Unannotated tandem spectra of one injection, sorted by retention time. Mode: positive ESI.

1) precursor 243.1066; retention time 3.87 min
87.967; 46,
95.052; 45,
107.049; 100,
114.956; 38,
130.017; 38,
138.981; 36,
140.987; 58,
154.036; 36,
182.082; 50,
183.139; 43

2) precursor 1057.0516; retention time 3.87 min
136.073; 24,
331.986; 22,
415.800; 22,
473.924; 33,
759.683; 20,
801.069; 25,
833.012; 21,
871.716; 25,
943.994; 100,
1016.648; 21

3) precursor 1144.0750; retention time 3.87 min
115.878; 25,
196.101; 18,
204.771; 20,
223.094; 100,
224.098; 31,
241.110; 18,
575.345; 18,
691.860; 17,
897.133; 18,
943.985; 43

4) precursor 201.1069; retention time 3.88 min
102.989; 40,
111.997; 54,
121.004; 100,
122.970; 31,
130.009; 51,
141.962; 35,
143.060; 38,
150.965; 47,
159.096; 33,
171.106; 35

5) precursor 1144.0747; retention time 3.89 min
99.938; 15,
223.094; 100,
224.101; 29,
225.145; 13,
367.099; 12,
683.920; 14,
702.507; 12,
766.164; 11,
804.062; 12,
943.975; 29

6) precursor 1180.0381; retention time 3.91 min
135.002; 20,
259.059; 100,
260.065; 21,
632.733; 19,
689.652; 19,
691.703; 19,
831.547; 26,
848.896; 22,
904.384; 19,
943.998; 37

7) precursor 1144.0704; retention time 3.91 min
132.053; 27,
223.093; 100,
225.145; 28,
397.220; 30,
462.498; 35,
525.938; 27,
546.903; 34,
597.681; 30,
618.674; 27,
943.975; 28

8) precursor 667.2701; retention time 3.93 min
148.075; 19,
174.093; 100,
175.094; 20,
181.051; 70,
192.098; 32,
209.078; 23,
224.127; 26,
236.128; 24,
397.211; 34,
506.200; 34

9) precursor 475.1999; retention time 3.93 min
100.098; 46,
106.063; 44,
149.011; 46,
166.094; 44,
254.082; 50,
278.071; 55,
281.106; 41,
283.118; 100,
299.112; 92,
311.149; 98

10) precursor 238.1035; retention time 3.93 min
118.068; 53,
120.044; 64,
120.891; 57,
120.979; 55,
136.054; 85,
149.023; 54,
150.084; 58,
154.073; 63,
212.060; 60,
227.092; 100

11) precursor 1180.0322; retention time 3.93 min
147.076; 43,
205.050; 41,
214.100; 48,
217.084; 35,
259.052; 100,
489.206; 35,
515.231; 38,
778.838; 38,
943.993; 76,
977.520; 37

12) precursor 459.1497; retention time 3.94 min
106.057; 31,
114.040; 50,
116.105; 30,
122.096; 29,
142.027; 30,
160.043; 56,
223.091; 48,
224.993; 29,
259.056; 100,
260.084; 30

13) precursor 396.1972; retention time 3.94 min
102.082; 26,
115.852; 28,
123.022; 41,
139.054; 27,
145.000; 28,
165.072; 100,
202.105; 35,
205.912; 29,
214.951; 28,
291.159; 28

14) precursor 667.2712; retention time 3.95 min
174.091; 89,
181.048; 100,
188.105; 20,
192.101; 16,
201.074; 14,
236.125; 14,
365.189; 28,
397.209; 37,
494.200; 25,
506.202; 24

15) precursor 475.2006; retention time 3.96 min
99.094; 56,
106.065; 80,
107.048; 53,
143.072; 65,
155.117; 56,
185.075; 58,
283.126; 100,
305.709; 65,
323.243; 54,
355.211; 59

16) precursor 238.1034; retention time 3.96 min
93.990; 44,
104.992; 54,
116.039; 46,
122.030; 42,
132.968; 55,
149.030; 45,
158.098; 50,
166.100; 100,
169.040; 40,
171.049; 45

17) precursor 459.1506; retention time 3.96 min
155.020; 41,
160.042; 36,
161.045; 32,
189.036; 33,
211.881; 32,
223.094; 100,
225.173; 37,
240.036; 32,
246.980; 38,
259.061; 98

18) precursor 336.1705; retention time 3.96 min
100.111; 56,
105.033; 52,
131.086; 79,
134.099; 64,
144.091; 51,
160.107; 56,
161.126; 67,
202.106; 66,
223.093; 100,
258.862; 52

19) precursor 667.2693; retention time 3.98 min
174.091; 100,
175.098; 25,
181.048; 48,
204.111; 20,
225.127; 16,
236.125; 21,
237.122; 16,
365.189; 28,
397.211; 37,
398.205; 18

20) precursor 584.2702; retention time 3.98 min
164.930; 16,
234.904; 18,
253.135; 54,
253.872; 18,
270.044; 16,
270.160; 100,
271.153; 27,
276.947; 16,
369.230; 22,
540.323; 16

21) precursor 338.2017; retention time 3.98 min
58.983; 83,
73.034; 51,
98.097; 97,
113.042; 57,
160.039; 58,
160.114; 68,
163.090; 71,
165.027; 75,
223.094; 100,
297.061; 52

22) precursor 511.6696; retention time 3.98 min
106.065; 100,
160.042; 83,
170.092; 43,
174.055; 69,
223.069; 43,
236.904; 47,
279.123; 43,
324.140; 46,
333.093; 75,
335.072; 43

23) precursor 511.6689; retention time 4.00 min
106.065; 21,
160.041; 100,
175.090; 23,
176.060; 23,
191.083; 31,
201.064; 31,
259.068; 25,
279.127; 33,
324.139; 29,
345.662; 24

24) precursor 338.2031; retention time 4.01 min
96.082; 100,
107.037; 50,
114.034; 41,
122.058; 38,
128.054; 47,
154.115; 58,
160.045; 51,
223.092; 60,
259.060; 88,
309.080; 39

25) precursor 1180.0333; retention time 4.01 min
259.057; 100,
259.133; 16,
259.840; 16,
260.063; 18,
711.345; 20,
721.777; 19,
780.600; 27,
913.157; 19,
943.986; 25,
983.984; 16

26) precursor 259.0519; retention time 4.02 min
71.895; 60,
120.998; 39,
124.945; 51,
149.025; 52,
150.970; 40,
170.962; 85,
174.963; 70,
181.009; 100,
184.118; 44,
234.929; 51

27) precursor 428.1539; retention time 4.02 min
54.073; 48,
100.078; 100,
107.066; 38,
154.095; 42,
190.084; 37,
192.102; 44,
201.975; 42,
221.040; 48,
226.012; 42,
226.060; 38

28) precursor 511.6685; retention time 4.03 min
128.050; 33,
140.919; 33,
160.043; 100,
163.083; 45,
174.063; 78,
191.078; 56,
226.090; 35,
259.060; 66,
307.141; 31,
333.090; 48

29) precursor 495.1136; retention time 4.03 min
106.943; 8,
112.110; 17,
214.182; 9,
259.057; 100,
260.065; 29,
261.064; 15,
261.112; 8,
292.060; 8,
342.896; 12,
382.171; 11

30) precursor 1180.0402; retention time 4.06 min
115.149; 28,
126.877; 24,
222.867; 33,
241.054; 23,
259.054; 100,
260.054; 41,
382.702; 25,
584.273; 22,
665.731; 21,
943.986; 28

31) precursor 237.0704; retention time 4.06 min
121.031; 50,
122.157; 57,
125.105; 44,
125.117; 55,
136.058; 70,
138.047; 98,
142.123; 100,
143.125; 66,
149.017; 75,
154.018; 49

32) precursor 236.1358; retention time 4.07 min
94.059; 16,
117.931; 19,
124.110; 17,
136.054; 42,
138.064; 18,
142.123; 100,
143.125; 16,
144.002; 18,
168.004; 16,
200.949; 17

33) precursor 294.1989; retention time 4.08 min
99.896; 16,
100.075; 100,
101.107; 17,
123.044; 41,
128.107; 30,
133.101; 16,
151.077; 24,
179.112; 25,
202.116; 18,
246.127; 17

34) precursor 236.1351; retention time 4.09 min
98.017; 10,
101.947; 10,
108.082; 9,
124.112; 26,
129.072; 15,
136.051; 31,
138.049; 27,
138.123; 12,
142.123; 100,
162.128; 10

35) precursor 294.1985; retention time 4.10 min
100.076; 100,
112.963; 31,
123.045; 47,
123.072; 25,
151.073; 24,
151.125; 24,
207.033; 30,
222.122; 31,
278.011; 36,
278.121; 25

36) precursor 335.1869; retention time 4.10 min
116.060; 56,
128.063; 33,
129.068; 49,
136.039; 62,
144.093; 84,
151.025; 33,
173.083; 36,
190.085; 100,
194.047; 51,
262.109; 97

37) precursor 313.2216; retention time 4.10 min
154.015; 42,
167.087; 65,
167.113; 41,
184.115; 41,
185.117; 100,
198.132; 59,
212.143; 50,
214.039; 43,
239.164; 42,
260.052; 63

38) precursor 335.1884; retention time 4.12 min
69.076; 31,
100.111; 30,
116.061; 44,
129.069; 100,
136.040; 80,
144.093; 93,
150.017; 58,
190.085; 85,
262.109; 94,
263.114; 38

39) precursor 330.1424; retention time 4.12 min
89.057; 36,
109.044; 52,
135.055; 55,
136.070; 35,
151.039; 46,
164.984; 34,
170.906; 38,
192.118; 100,
193.124; 91,
330.146; 53

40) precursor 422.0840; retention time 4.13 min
117.072; 30,
123.024; 63,
146.095; 27,
154.107; 36,
165.071; 100,
168.963; 30,
285.683; 28,
315.089; 29,
318.046; 31,
351.174; 30

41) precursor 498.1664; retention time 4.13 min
107.095; 26,
114.935; 31,
130.953; 30,
131.083; 33,
145.043; 28,
170.963; 25,
183.015; 26,
291.063; 100,
291.091; 30,
342.240; 31

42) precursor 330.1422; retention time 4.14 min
96.081; 30,
109.045; 75,
123.058; 28,
135.060; 100,
136.065; 28,
150.072; 42,
163.093; 48,
192.116; 70,
202.100; 22,
330.144; 32

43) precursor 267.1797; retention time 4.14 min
127.013; 34,
145.093; 41,
156.974; 41,
165.037; 39,
170.984; 39,
180.079; 49,
193.089; 100,
208.111; 69,
236.136; 48,
250.146; 37

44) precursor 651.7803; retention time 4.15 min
184.050; 46,
197.058; 47,
208.068; 51,
230.106; 49,
286.973; 48,
340.820; 47,
383.013; 45,
478.815; 47,
590.022; 57,
605.794; 100

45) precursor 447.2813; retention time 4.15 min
106.904; 80,
124.078; 83,
145.050; 70,
147.066; 67,
155.072; 70,
193.141; 80,
202.113; 80,
227.121; 68,
280.986; 70,
367.904; 100

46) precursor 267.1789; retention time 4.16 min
76.022; 52,
154.941; 34,
170.973; 40,
193.089; 75,
194.094; 44,
198.943; 34,
202.108; 44,
206.096; 48,
208.115; 100,
239.940; 44

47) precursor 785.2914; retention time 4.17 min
273.786; 7,
349.134; 6,
383.187; 6,
404.149; 100,
405.150; 15,
406.148; 54,
407.153; 6,
408.146; 6,
422.159; 9,
566.035; 7

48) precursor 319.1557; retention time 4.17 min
106.858; 38,
126.060; 40,
131.073; 42,
160.046; 40,
183.042; 38,
200.068; 100,
211.053; 39,
212.057; 45,
229.008; 45,
262.059; 42

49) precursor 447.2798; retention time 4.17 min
187.103; 79,
196.025; 74,
244.985; 68,
269.881; 74,
297.702; 100,
334.828; 81,
334.871; 82,
335.155; 79,
342.192; 67,
404.151; 74

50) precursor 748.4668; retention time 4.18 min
95.050; 22,
98.096; 23,
103.029; 25,
113.063; 25,
116.074; 26,
149.134; 29,
158.115; 100,
159.122; 46,
379.066; 28,
529.005; 30

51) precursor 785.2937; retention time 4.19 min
171.119; 5,
201.040; 5,
239.022; 5,
260.071; 5,
397.847; 5,
403.961; 5,
404.148; 100,
405.153; 27,
406.145; 20,
407.158; 9

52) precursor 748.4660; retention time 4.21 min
116.069; 18,
116.106; 30,
158.117; 100,
159.121; 15,
193.124; 16,
372.982; 17,
495.198; 15,
513.826; 16,
519.259; 18,
557.454; 16

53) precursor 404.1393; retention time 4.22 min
109.046; 74,
110.052; 39,
143.098; 30,
149.076; 41,
158.098; 34,
197.080; 30,
221.035; 31,
241.985; 47,
331.198; 100,
332.214; 34

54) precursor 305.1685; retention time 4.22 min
105.066; 83,
114.950; 73,
137.005; 80,
156.030; 75,
160.974; 94,
172.112; 69,
179.006; 100,
188.975; 69,
261.115; 66,
287.222; 70

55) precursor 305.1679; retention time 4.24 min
99.040; 41,
158.974; 43,
166.116; 38,
178.038; 38,
178.956; 38,
193.038; 51,
214.056; 38,
261.115; 42,
276.137; 100,
292.128; 43

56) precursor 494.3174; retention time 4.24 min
123.078; 36,
150.091; 32,
163.110; 100,
173.133; 35,
192.106; 65,
193.108; 46,
238.097; 40,
280.993; 34,
324.819; 33,
475.216; 37

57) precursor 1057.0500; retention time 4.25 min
136.070; 48,
137.073; 31,
233.145; 34,
238.069; 29,
300.139; 30,
363.163; 35,
673.162; 27,
733.670; 28,
859.093; 31,
943.989; 100

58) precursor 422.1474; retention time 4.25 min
106.066; 26,
121.074; 100,
163.085; 26,
185.029; 28,
218.091; 27,
228.178; 27,
231.149; 40,
270.097; 25,
283.253; 31,
289.118; 26

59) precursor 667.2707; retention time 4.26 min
174.091; 100,
181.048; 47,
192.101; 13,
200.104; 12,
236.126; 31,
336.156; 18,
365.182; 17,
395.194; 12,
397.211; 43,
506.203; 34

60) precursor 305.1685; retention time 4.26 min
79.920; 20,
109.102; 24,
127.018; 23,
177.044; 20,
230.100; 28,
262.124; 24,
263.131; 34,
276.138; 100,
292.026; 20,
292.128; 23

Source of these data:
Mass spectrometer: maXis
Dose: 10 µM
Extract: methanol
Run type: standard
Dataset: NIH Pharmacologically Active Library
